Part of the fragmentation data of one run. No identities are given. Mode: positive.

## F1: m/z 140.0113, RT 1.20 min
- Large [> 10 %]: 97.9953, 98.9942, 107.0006, 107.9979, 110.0093, 114.9863, 116.0051, 117.0042, 138.0217, 140.0103
- Small [≤ 10 %]: 73.9980, 109.0099, 122.9969, 124.0054

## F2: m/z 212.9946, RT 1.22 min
- Large [> 10 %]: 97.9957, 106.9998, 116.0040, 135.0527, 137.0022, 137.9956, 146.0071, 147.0033, 176.0103
- Small [≤ 10 %]: 110.9981, 117.0033, 125.0113, 163.0504, 177.0064

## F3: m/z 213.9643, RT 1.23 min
- Large [> 10 %]: 97.9946, 107.0004, 116.0061, 137.0019, 137.9985, 146.0069, 147.0054, 176.0080
- Small [≤ 10 %]: 89.9766, 98.9948, 125.0090, 134.9816, 138.9990, 177.0066

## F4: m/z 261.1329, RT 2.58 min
- Large [> 10 %]: 119.0887, 162.9512, 178.9170, 192.9879, 202.0350, 203.1227, 207.8926, 210.1281, 219.1012, 261.1292
- Small [≤ 10 %]: 69.9963, 141.0741, 221.9856, 238.9803

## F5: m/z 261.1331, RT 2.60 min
- Large [> 10 %]: 261.1315
- Small [≤ 10 %]: 63.8931, 95.9003, 101.9545, 181.0806, 185.1135, 193.0682, 199.9220, 209.0536, 212.7819, 218.9629, 250.0990, 251.1481, 259.1104

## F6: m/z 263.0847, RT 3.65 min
- Large [> 10 %]: 219.0904, 261.1349, 263.0814
- Small [≤ 10 %]: 142.0354, 158.9495, 162.1240, 165.0588, 171.0255, 180.0767, 180.9483, 196.0381, 206.1230, 220.1067, 234.0812

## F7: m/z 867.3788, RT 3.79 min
- Large [> 10 %]: 453.1675, 454.1691, 455.1709
- Small [≤ 10 %]: 135.9126, 205.0986, 209.7992, 437.1980, 448.4078, 453.0002, 453.2714, 456.1740, 741.7123, 748.9709, 847.9734

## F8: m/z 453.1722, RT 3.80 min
- Large [> 10 %]: 453.1672
- Small [≤ 10 %]: 93.0720, 145.8890, 157.1205, 164.9257, 194.0535, 196.0295, 250.9016, 287.1349, 305.0144, 309.2343, 343.0822, 397.0760, 412.4215

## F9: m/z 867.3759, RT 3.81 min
- Large [> 10 %]: 453.1668, 454.1721, 455.1686
- Small [≤ 10 %]: 184.0736, 226.9555, 437.1899, 438.1902, 451.9584, 456.1642, 457.1687, 595.2791, 605.3085, 668.9477, 789.5630

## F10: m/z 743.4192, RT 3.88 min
- Large [> 10 %]: 437.1937, 438.1971, 439.1970
- Small [≤ 10 %]: 184.0718, 237.1433, 327.2273, 328.2288, 364.2316, 395.2493, 437.3254, 437.7750, 437.8916, 577.0181, 718.9349

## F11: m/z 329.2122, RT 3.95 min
- Large [> 10 %]: 326.3180, 327.1942, 327.3098, 329.2081
- Small [≤ 10 %]: 135.0785, 158.9669, 162.9712, 176.9046, 240.0733, 244.1607, 259.1323, 260.0493, 270.2499, 278.0491

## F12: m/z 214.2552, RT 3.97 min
- Large [> 10 %]: 140.0499, 214.2531
- Small [≤ 10 %]: 116.9719, 125.9866, 127.9810, 129.9767, 143.0854, 153.0882, 166.0751, 172.0992, 183.1229, 188.0898, 198.2004, 212.1750

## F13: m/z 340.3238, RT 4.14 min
- Large [> 10 %]: 340.3213
- Small [≤ 10 %]: 91.0555, 181.1676, 221.1379, 261.1960, 262.0422, 263.1630, 267.0954, 267.2307, 279.0054, 319.1886, 323.1902, 323.2510, 337.1145

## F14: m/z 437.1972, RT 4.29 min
- Large [> 10 %]: 188.9176, 300.9130, 359.2171, 435.2346, 437.1930
- Small [≤ 10 %]: 137.1005, 144.9626, 198.0379, 207.1411, 297.1860, 332.3741, 343.0857, 432.1494, 434.7039

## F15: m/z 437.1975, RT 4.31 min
- Large [> 10 %]: 437.1939
- Small [≤ 10 %]: 98.9862, 133.0624, 135.0522, 175.0726, 177.0477, 183.0396, 186.0295, 229.0862, 326.7675, 355.1256, 357.1348, 379.9359, 422.2274

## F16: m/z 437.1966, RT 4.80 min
- Large [> 10 %]: 124.0076, 437.1931
- Small [≤ 10 %]: 107.0461, 163.1978, 169.9993, 192.9715, 226.9531, 309.2246, 316.0367, 323.2164, 357.1731, 360.9175, 417.2703, 435.2385

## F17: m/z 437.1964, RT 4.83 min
- Large [> 10 %]: 328.1868, 420.2346, 437.1946
- Small [≤ 10 %]: 166.9949, 323.0874, 340.1807, 348.8498, 361.0912, 369.1451, 400.2197, 406.1925, 417.1927, 434.7838, 435.2777

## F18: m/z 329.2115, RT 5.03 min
- Large [> 10 %]: 327.1932, 329.2094
- Small [≤ 10 %]: 71.8870, 127.0397, 211.1158, 219.2101, 221.1354, 232.9580, 240.1044, 281.0340, 287.0779, 305.3311, 307.0932, 327.3435

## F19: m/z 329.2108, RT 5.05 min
- Large [> 10 %]: 327.1966, 329.2091
- Small [≤ 10 %]: 136.9331, 151.1275, 177.1248, 202.9243, 212.1610, 225.1039, 231.2331, 237.1166, 251.2051, 253.2180, 263.1656, 311.2820

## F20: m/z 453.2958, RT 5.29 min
- Large [> 10 %]: 453.2924
- Small [≤ 10 %]: 109.0608, 291.2131, 293.1725, 357.1989, 358.1775, 366.2637, 388.0630, 390.3441, 395.2703, 397.1360, 407.9020, 413.4775, 451.2570

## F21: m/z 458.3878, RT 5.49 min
- Large [> 10 %]: 458.3848
- Small [≤ 10 %]: 144.1017, 145.1030, 222.0035, 236.1738, 248.0480, 261.1968, 309.2140, 334.0605, 367.1367, 369.4052, 374.1171, 420.9572, 455.2611

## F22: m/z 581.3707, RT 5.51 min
- Large [> 10 %]: 265.2491, 357.2958, 581.3667
- Small [≤ 10 %]: 126.0169, 155.0698, 221.1240, 249.2407, 295.1720, 339.2896, 359.2373, 458.7331, 525.3746, 534.9927, 579.2795

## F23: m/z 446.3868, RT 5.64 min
- Large [> 10 %]: 446.3847
- Small [≤ 10 %]: 100.1102, 148.1236, 156.0799, 205.8947, 222.1399, 291.2371, 293.1421, 315.1740, 316.1833, 337.1630, 383.2836, 401.1560, 405.1918

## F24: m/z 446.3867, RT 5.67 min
- Large [> 10 %]: 446.3853
- Small [≤ 10 %]: 172.1232, 207.1332, 209.8890, 213.1624, 229.0988, 236.1513, 260.8783, 309.2177, 365.1499, 385.1563, 401.1762, 437.0986, 444.3362

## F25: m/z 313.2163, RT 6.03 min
- Large [> 10 %]: 297.2546, 311.1970, 313.2135
- Small [≤ 10 %]: 91.0556, 97.0572, 121.9614, 209.9575, 235.1314, 250.9361, 252.0249, 268.0558, 274.0878, 275.1530, 283.0689

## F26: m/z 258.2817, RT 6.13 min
- Large [> 10 %]: 256.2646, 256.2972, 258.2789
- Small [≤ 10 %]: 101.0600, 109.1002, 140.0712, 167.0718, 174.9488, 181.0714, 189.1629, 190.8951, 200.9218, 218.0946, 234.2627

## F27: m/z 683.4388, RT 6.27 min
- Large [> 10 %]: 683.4326
- Small [≤ 10 %]: 184.0708, 215.1537, 262.0459, 305.1811, 314.2905, 393.2701, 502.2109, 502.8444, 558.2909, 578.7411, 597.3154, 601.1049, 608.7404

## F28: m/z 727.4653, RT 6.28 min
- Large [> 10 %]: 727.4545
- Small [≤ 10 %]: 114.9425, 158.9668, 196.0824, 266.9329, 311.2462, 313.2735, 341.2672, 391.2128, 397.1909, 419.1859, 580.3508, 596.5029, 673.8305

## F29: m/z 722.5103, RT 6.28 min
- Large [> 10 %]: 177.1111, 247.2081, 313.2787, 326.3499, 374.2585, 437.1949, 485.6568, 605.3327, 640.2780, 655.3872, 673.2934, 693.4099, 707.4881, 720.4039

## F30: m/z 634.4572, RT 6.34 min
- Large [> 10 %]: 202.0121, 247.2045, 249.0798, 291.2336, 315.2264, 433.1331, 489.2248, 541.1492, 542.4138, 548.8826, 553.2901, 576.0971, 597.7581, 634.4614

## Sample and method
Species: Cyanobacteria
Acquired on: maXis
Preparation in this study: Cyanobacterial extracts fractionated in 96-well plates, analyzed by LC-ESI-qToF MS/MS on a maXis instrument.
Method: LC-ESI-qToF MS/MS, maXis
Dataset: Cyanobacteria
